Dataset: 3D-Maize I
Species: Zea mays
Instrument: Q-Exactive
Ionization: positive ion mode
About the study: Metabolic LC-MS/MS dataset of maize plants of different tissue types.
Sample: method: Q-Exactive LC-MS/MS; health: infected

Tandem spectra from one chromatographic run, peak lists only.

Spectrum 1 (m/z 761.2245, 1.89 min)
# ++++ (> 50 %)
178.0499
# +++ (20–50 %)
208.0604, 196.0604
# ++ (5–20 %)
226.0711, 224.0553, 209.0638, 194.0447, 179.0533, 166.0499, 150.0550

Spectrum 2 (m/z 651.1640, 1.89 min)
# ++++ (> 50 %)
426.1006, 185.0421
# +++ (20–50 %)
427.1046, 231.0473
# ++ (5–20 %)
203.0527, 191.0551, 186.0487
# + (≤ 5 %)
248.0569, 232.0548, 218.0461

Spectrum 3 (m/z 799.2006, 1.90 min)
# ++++ (> 50 %)
426.1005, 185.0421
# +++ (20–50 %)
427.1038, 231.0475
# ++ (5–20 %)
396.0900, 203.0526, 191.0553, 186.0456
# + (≤ 5 %)
246.0369, 232.0517

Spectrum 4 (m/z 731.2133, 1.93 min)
# ++++ (> 50 %)
178.0498
# +++ (20–50 %)
196.0604, 194.0447
# ++ (5–20 %)
212.0553, 179.0532, 166.0499, 150.0550
# + (≤ 5 %)
197.0638, 195.0484, 167.0535

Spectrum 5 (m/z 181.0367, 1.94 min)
# ++++ (> 50 %)
181.0369, 166.0135
# +++ (20–50 %)
152.1070
# ++ (5–20 %)
167.0169, 153.1105, 95.0132
# + (≤ 5 %)
166.0498, 137.0473, 113.9640, 80.0136

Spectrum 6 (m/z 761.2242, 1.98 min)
# ++++ (> 50 %)
208.0603, 178.0498
# +++ (20–50 %)
224.0551, 196.0603
# ++ (5–20 %)
226.0709, 209.0637, 194.0447, 179.0532, 166.0498, 150.0549

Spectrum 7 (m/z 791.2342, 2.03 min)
# ++++ (> 50 %)
208.0603
# +++ (20–50 %)
224.0553
# ++ (5–20 %)
242.0657, 226.0709, 209.0638, 196.0604, 180.0655, 178.0499
# + (≤ 5 %)
225.0625, 181.0368

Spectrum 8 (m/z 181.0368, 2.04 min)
# ++++ (> 50 %)
181.0370, 166.0135, 152.1071
# ++ (5–20 %)
167.0170, 153.1105, 95.0132
# + (≤ 5 %)
166.0500, 154.0500, 137.0475, 92.0500

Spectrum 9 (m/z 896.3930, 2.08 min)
# ++++ (> 50 %)
493.2806
# +++ (20–50 %)
494.2837
# ++ (5–20 %)
265.0858, 251.0742, 229.2059, 155.1178
# + (≤ 5 %)
495.2859, 464.2542, 214.1913, 98.0969

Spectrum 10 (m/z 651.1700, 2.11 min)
# ++++ (> 50 %)
426.1002, 185.0420
# +++ (20–50 %)
427.1034, 231.0473
# ++ (5–20 %)
224.0546, 203.0523, 191.0553, 186.0484
# + (≤ 5 %)
409.1051, 232.0545

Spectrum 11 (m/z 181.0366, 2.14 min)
# ++++ (> 50 %)
181.0368, 152.1069
# +++ (20–50 %)
166.0134
# ++ (5–20 %)
153.1104, 131.9743, 113.9639
# + (≤ 5 %)
167.0168, 152.0608, 95.0131, 92.0499

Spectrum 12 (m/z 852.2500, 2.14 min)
# ++++ (> 50 %)
224.0552
# +++ (20–50 %)
242.0657, 196.0603
# ++ (5–20 %)
225.0590, 181.0368
# + (≤ 5 %)
243.0696, 224.0248, 197.0641, 168.0672, 153.0546

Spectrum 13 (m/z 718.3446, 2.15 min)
# ++++ (> 50 %)
493.2807
# +++ (20–50 %)
494.2839
# ++ (5–20 %)
464.2536, 265.0858, 251.0703, 229.2058, 155.1178
# + (≤ 5 %)
495.2867, 450.2377, 98.0969

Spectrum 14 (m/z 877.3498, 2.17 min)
# ++++ (> 50 %)
493.2804
# +++ (20–50 %)
494.2836
# ++ (5–20 %)
265.0901, 251.0731, 155.1201
# + (≤ 5 %)
495.2959, 464.2576, 229.2041, 224.0576, 98.0977

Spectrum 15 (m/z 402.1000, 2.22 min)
# ++++ (> 50 %)
194.0448, 166.0499
# ++ (5–20 %)
224.0553, 212.0550, 196.0607, 195.0484, 178.0523, 177.0546, 110.0604
# + (≤ 5 %)
95.0506

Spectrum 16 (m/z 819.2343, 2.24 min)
# ++++ (> 50 %)
166.0498
# +++ (20–50 %)
194.0447
# ++ (5–20 %)
226.0708, 224.0552, 208.0603, 196.0604, 167.0534
# + (≤ 5 %)
195.0495, 123.0442, 122.0602

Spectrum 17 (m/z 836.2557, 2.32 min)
# ++++ (> 50 %)
224.0552, 166.0499
# +++ (20–50 %)
194.0447
# ++ (5–20 %)
242.0656, 226.0710, 225.0587, 196.0604, 167.0533
# + (≤ 5 %)
195.0498, 123.0443

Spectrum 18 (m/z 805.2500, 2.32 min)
# ++++ (> 50 %)
166.0499
# +++ (20–50 %)
196.0604, 194.0448
# ++ (5–20 %)
226.0709, 224.0552, 181.0369, 167.0533
# + (≤ 5 %)
225.0624, 197.0636, 195.0503

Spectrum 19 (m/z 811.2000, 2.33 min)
# ++++ (> 50 %)
379.0873
# +++ (20–50 %)
395.0614, 231.0475, 185.0421
# ++ (5–20 %)
424.0850, 410.1056, 380.0910, 213.0368, 169.0471, 113.0213

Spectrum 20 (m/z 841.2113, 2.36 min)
# ++++ (> 50 %)
454.0955, 379.0873, 231.0476, 213.0370
# +++ (20–50 %)
380.0913, 259.0424, 185.0421, 169.0471
# ++ (5–20 %)
455.0981, 410.1054

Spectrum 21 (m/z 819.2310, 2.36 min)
# ++++ (> 50 %)
166.0499
# +++ (20–50 %)
224.0552, 194.0448
# ++ (5–20 %)
226.0710, 196.0605, 167.0533
# + (≤ 5 %)
225.0588, 195.0504, 138.0549, 123.0442

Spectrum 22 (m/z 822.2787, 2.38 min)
# ++++ (> 50 %)
196.0604
# +++ (20–50 %)
256.0814, 224.0552, 166.0499
# ++ (5–20 %)
226.0710, 225.0620, 197.0639, 194.0447, 181.0369, 153.0545

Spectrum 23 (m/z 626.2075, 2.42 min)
# ++++ (> 50 %)
379.0872
# +++ (20–50 %)
231.0473, 185.0420
# ++ (5–20 %)
410.1059, 380.0916, 194.0450, 169.0494, 166.0497, 157.0490, 96.0196

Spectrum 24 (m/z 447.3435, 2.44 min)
# ++++ (> 50 %)
224.0552, 166.0499
# +++ (20–50 %)
196.0605, 194.0448
# ++ (5–20 %)
242.0662, 224.0344, 184.0632, 181.0390
# + (≤ 5 %)
287.0596, 127.0402

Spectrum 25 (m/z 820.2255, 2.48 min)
# ++++ (> 50 %)
194.0448
# +++ (20–50 %)
212.0552, 166.0499
# ++ (5–20 %)
196.0611, 195.0482
# + (≤ 5 %)
402.1022, 224.0550, 213.0585, 167.0535, 127.0393

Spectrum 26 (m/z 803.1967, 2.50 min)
# ++++ (> 50 %)
194.0447
# +++ (20–50 %)
166.0498
# ++ (5–20 %)
212.0553, 195.0481
# + (≤ 5 %)
224.0556, 196.0614, 178.0523, 167.0531, 127.0408, 110.0615

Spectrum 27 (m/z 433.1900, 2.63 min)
# ++++ (> 50 %)
166.0499
# +++ (20–50 %)
155.0703
# ++ (5–20 %)
224.0553, 196.0606, 195.0512, 194.0449, 167.0536
# + (≤ 5 %)
226.0713, 123.0457, 111.0445

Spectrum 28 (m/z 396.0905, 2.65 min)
# ++++ (> 50 %)
195.0680, 177.0546
# +++ (20–50 %)
185.0421
# ++ (5–20 %)
235.1335, 235.0976, 231.0511, 208.0634, 203.0545, 149.0489, 145.0298

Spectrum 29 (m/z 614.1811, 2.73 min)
# ++++ (> 50 %)
166.0499
# +++ (20–50 %)
138.0550
# ++ (5–20 %)
224.0554, 194.0479, 167.0556, 127.0406, 110.0615
# + (≤ 5 %)
177.0577, 145.0514, 122.0616

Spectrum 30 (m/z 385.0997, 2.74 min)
# ++++ (> 50 %)
166.0499
# +++ (20–50 %)
195.0526
# ++ (5–20 %)
201.0577, 178.0498, 167.0533, 89.0611
# + (≤ 5 %)
211.0453, 196.0602, 127.0406, 109.0301
